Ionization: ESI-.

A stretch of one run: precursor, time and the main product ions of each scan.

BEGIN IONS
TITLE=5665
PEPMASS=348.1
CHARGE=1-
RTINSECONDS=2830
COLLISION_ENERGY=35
206.9 100
208.0 12
290.9 22
292.9 5
304.0 96
305.0 14
END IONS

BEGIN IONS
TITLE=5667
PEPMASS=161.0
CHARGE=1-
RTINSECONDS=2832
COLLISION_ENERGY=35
81.1 4
112.5 4
117.3 6
124.9 71
127.0 3
160.9 100
END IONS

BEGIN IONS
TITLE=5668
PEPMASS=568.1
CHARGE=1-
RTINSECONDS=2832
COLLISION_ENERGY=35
207.1 24
304.0 21
347.9 100
500.7 6
END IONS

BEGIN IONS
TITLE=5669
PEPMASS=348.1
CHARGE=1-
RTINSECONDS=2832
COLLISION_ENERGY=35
207.0 100
207.9 15
290.9 28
292.9 5
304.1 100
305.1 19
END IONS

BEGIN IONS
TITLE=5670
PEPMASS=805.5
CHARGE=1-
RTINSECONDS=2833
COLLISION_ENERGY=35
757.9 12
759.3 100
END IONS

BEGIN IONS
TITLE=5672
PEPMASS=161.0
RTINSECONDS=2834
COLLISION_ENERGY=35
88.9 2
96.8 4
99.1 3
112.9 8
124.9 45
125.9 3
130.1 4
131.0 4
143.2 2
161.0 100
END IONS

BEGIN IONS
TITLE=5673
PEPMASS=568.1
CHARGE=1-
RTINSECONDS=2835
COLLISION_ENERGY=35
207.0 22
304.0 14
347.9 100
349.0 4
432.5 4
521.7 4
END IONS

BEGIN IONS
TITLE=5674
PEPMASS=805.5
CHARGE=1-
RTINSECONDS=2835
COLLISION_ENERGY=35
758.0 10
759.2 100
END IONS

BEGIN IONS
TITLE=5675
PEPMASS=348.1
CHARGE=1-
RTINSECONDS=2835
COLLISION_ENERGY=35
207.0 100
208.0 11
290.8 27
304.0 97
305.0 20
END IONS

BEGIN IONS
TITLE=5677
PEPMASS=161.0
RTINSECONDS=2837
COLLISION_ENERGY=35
85.0 3
115.0 2
124.9 37
126.1 4
126.8 9
130.9 3
143.0 2
160.8 100
END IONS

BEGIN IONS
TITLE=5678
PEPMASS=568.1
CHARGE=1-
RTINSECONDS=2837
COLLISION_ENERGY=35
207.0 21
219.0 5
304.2 11
347.9 100
348.9 6
416.1 6
499.7 6
500.8 5
520.8 11
521.8 9
END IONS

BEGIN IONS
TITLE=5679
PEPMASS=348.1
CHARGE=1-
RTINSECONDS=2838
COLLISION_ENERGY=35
207.0 100
207.9 12
290.8 26
304.0 94
305.0 18
END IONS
